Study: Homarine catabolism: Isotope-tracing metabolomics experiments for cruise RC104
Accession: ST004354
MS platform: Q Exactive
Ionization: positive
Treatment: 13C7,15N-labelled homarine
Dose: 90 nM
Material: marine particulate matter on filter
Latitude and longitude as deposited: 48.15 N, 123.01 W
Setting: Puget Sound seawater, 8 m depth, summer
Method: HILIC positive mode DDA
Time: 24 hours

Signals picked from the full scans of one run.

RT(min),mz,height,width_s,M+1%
14.06,206.9340,1.1e4,61,-
14.06,368.8404,9.4e3,39,-
14.06,157.9794,9.1e3,109,-
14.06,450.9069,7.4e3,81,-
14.08,195.9744,7.5e4,90,-
14.08,236.8970,4.5e4,76,-
14.08,202.9180,1.0e4,58,-
14.08,183.0283,7.7e3,36,-
14.08,347.8926,7.7e3,50,-
14.10,204.9010,1.3e4,70,-
14.10,221.0233,9.7e3,57,-
14.10,148.9435,8.3e3,25,-
14.10,361.8933,8.2e3,67,-
14.10,285.2000,6.7e3,51,-
14.13,272.1426,1.6e4,119,-
14.13,173.9924,1.3e4,80,-
14.13,453.8443,9.3e3,60,-
14.13,73.0403,7.5e3,185,-
14.13,280.8869,7.4e3,76,-
14.13,321.9008,7.3e3,83,-
14.13,175.9523,7.2e3,13,-
14.15,237.0008,1.8e4,83,-
14.15,153.9577,1.3e4,93,-
14.15,326.8837,1.1e4,54,-
14.15,229.9498,1.0e4,90,-
14.15,305.9402,8.3e3,86,-
14.15,269.9422,7.4e3,16,-
14.18,268.8932,2.8e4,76,-
14.18,337.8783,1.1e4,39,-
14.18,121.9732,9.5e3,83,-
14.18,107.9671,7.3e3,105,-
14.18,99.0921,7.0e3,58,-
14.18,263.9436,6.8e3,26,-
14.18,194.9403,6.7e3,45,-
14.20,211.9519,2.9e4,77,-
14.20,344.9553,2.1e4,84,-
14.20,225.0158,2.0e4,26,-
14.20,78.9563,1.6e4,98,-
14.20,364.0650,1.5e4,26,-
14.20,243.0264,1.3e4,57,-
14.20,207.0053,8.2e3,25,-
14.20,141.9767,6.8e3,46,-
14.23,383.3994,2.9e4,203,-
14.23,300.9654,2.0e4,94,-
14.23,405.8832,1.1e4,77,-
14.23,273.1265,1.1e4,22,-
14.23,179.9556,9.9e3,35,-
14.23,436.3419,7.2e3,49,-
14.23,136.9709,6.8e3,48,-
14.25,127.0391,1.7e4,26,-
14.25,328.9777,1.6e4,106,-
14.25,263.9103,1.4e4,79,-
14.25,284.8672,8.7e3,65,-
14.25,425.8577,8.4e3,50,-
14.25,276.8859,8.3e3,36,-
14.25,333.9069,7.7e3,36,-
14.25,167.0678,7.2e3,115,-
14.25,277.1029,7.0e3,15,-
14.27,62.9825,4.3e4,83,-
14.27,684.2557,1.8e4,28,-
14.27,277.9236,1.4e4,77,-
14.27,327.9177,1.3e4,67,-
14.27,281.9208,1.0e4,49,-
14.27,327.9436,9.3e3,83,-
14.30,136.9498,4.8e4,84,-
14.30,303.9027,2.7e4,80,-
14.30,245.9274,2.0e4,77,-
14.30,340.0102,1.5e4,20,-
14.30,112.9315,7.3e3,79,-
14.32,278.0634,2.6e4,26,-
14.32,596.2393,1.4e4,16,-
14.32,313.0001,1.1e4,101,-
14.32,182.0775,7.9e3,49,-
14.35,261.9460,3.5e4,79,-
14.35,283.0188,2.7e4,25,-
14.35,163.0328,2.3e4,101,-
14.35,305.0006,1.2e4,20,-
14.35,168.9460,1.2e4,54,-
14.35,219.9295,8.9e3,92,-
14.35,142.0863,6.8e3,65,-
14.35,126.0414,6.8e3,104,-
14.37,120.9724,6.1e4,90,-
14.37,178.9030,2.2e4,81,-
14.37,302.8688,1.8e4,45,-
14.37,362.9273,1.5e4,51,-
14.37,305.9356,8.4e3,57,-
14.37,248.9406,7.8e3,73,-
14.37,361.9921,7.2e3,19,-
14.40,340.0807,1.2e4,17,-
14.40,255.9416,9.8e3,38,-
14.40,165.0640,8.3e3,115,-
14.40,177.9763,7.6e3,54,-
14.40,324.2168,7.1e3,69,-
14.44,164.9205,5.1e4,6,-
14.44,239.9225,4.6e4,6,-
14.44,223.9450,3.0e4,6,-
14.44,298.9470,2.2e4,6,-
14.44,340.9037,1.9e4,6,-
14.47,224.9790,5.9e4,7,-
14.47,297.8973,4.3e4,6,-
14.47,166.0145,3.1e4,7,-
14.47,262.8878,2.7e4,6,-
14.47,315.9586,2.2e4,7,-
14.47,183.9650,1.9e4,7,-
14.47,299.9810,1.8e4,7,-
14.49,338.9238,4.4e4,6,-
14.49,486.8588,3.0e4,6,-
14.49,412.8913,2.6e4,5,-
14.49,257.9322,2.3e4,5,-
14.49,371.8646,1.8e4,6,-
14.49,285.9636,1.8e4,6,-
14.49,520.3549,1.6e4,35,-
14.49,394.9407,1.6e4,5,-
14.49,396.9135,1.5e4,6,-
14.49,191.1026,1.2e4,14,-
14.49,273.2535,1.1e4,194,-
14.49,306.0946,7.4e3,23,-
14.49,82.5377,6.9e3,15,-
14.52,189.0903,3.1e4,6,-
14.52,270.1480,2.3e4,9,-
14.52,261.0368,2.2e4,34,-
14.52,716.8467,1.6e4,6,-
14.52,601.8524,1.6e4,6,-
14.52,128.0707,1.5e4,28,-
14.52,277.1029,1.0e4,22,-
14.52,138.9688,7.9e3,59,-
14.52,166.0499,7.7e3,42,-
14.56,343.2953,1.3e4,278,-
14.56,392.2873,9.5e3,140,-
14.58,339.3448,2.5e4,64,-
14.58,140.9971,2.3e4,8,-
14.58,243.2066,7.7e3,125,-
14.58,195.1224,7.0e3,42,-
14.61,204.9949,1.5e4,35,-
14.61,256.2633,1.5e4,40,-
14.61,236.0739,1.4e4,177,-
14.61,112.0760,7.8e3,160,-
14.61,173.2012,7.4e3,41,-
14.61,150.0267,7.4e3,119,-
14.63,94.5459,1.7e4,22,-
14.63,128.1435,1.4e4,535,-
14.63,464.8766,1.2e4,19,-
14.63,123.0489,1.1e4,38,-
14.63,294.9460,7.0e3,23,-
14.63,87.0558,6.9e3,49,-
14.63,125.0823,6.8e3,26,-
14.65,582.9157,1.5e4,19,-
14.65,355.3680,1.0e4,51,-
14.65,111.5411,1.0e4,25,-
14.65,336.3259,9.3e3,81,-
14.65,223.0052,9.1e3,25,-
14.65,145.9854,8.7e3,41,-
14.65,230.2477,8.5e3,46,-
14.65,581.9200,8.2e3,20,-
14.65,536.1651,7.3e3,65,-
14.65,367.9581,7.0e3,12,-
14.65,130.9666,6.7e3,13,-
14.68,367.9708,4.9e4,23,-
14.68,161.0590,4.9e4,16,-
14.68,695.9133,4.1e4,19,20
14.68,294.9749,2.4e4,22,-
14.68,310.9524,2.3e4,23,-
14.68,713.8861,2.1e4,15,-
14.68,335.9642,1.8e4,20,-
14.68,203.9979,1.7e4,36,-
14.68,823.4904,1.5e4,15,-
14.68,810.9074,1.5e4,31,25
14.68,252.0131,1.1e4,16,-
14.68,391.0466,1.0e4,12,-
14.68,199.1693,9.6e3,125,-
14.68,240.1422,8.2e3,190,-
14.68,132.9993,7.7e3,16,-
14.68,133.0635,7.5e3,145,-
14.68,222.1123,6.9e3,21,-
14.68,269.9259,6.8e3,10,-
14.70,249.0211,6.3e4,14,-
14.70,765.4939,5.6e4,19,-
14.70,368.9049,3.6e4,19,-
14.70,345.9884,3.1e4,15,-
14.70,179.0096,2.1e4,22,-
14.70,231.9945,1.9e4,8,-
14.70,177.9480,1.8e4,33,-
14.70,535.5063,1.7e4,24,-
14.70,368.9422,1.7e4,18,-
14.70,409.9315,1.3e4,20,-
14.70,290.2688,1.1e4,26,-
14.70,89.0602,1.1e4,47,-
14.70,278.0116,1.0e4,28,-
14.70,352.9283,8.6e3,15,-
14.70,101.0349,8.5e3,23,-
14.70,244.1906,8.1e3,72,-
14.70,118.1228,8.0e3,112,-
14.70,368.9124,7.7e3,16,-
14.70,484.9605,7.1e3,14,-
14.73,711.8909,8.1e4,19,-
14.73,134.0248,6.7e4,16,-
14.73,134.0271,6.5e4,18,-
14.73,460.9824,5.8e4,11,-
14.73,317.9908,5.3e4,23,17
14.73,580.9196,5.2e4,16,-
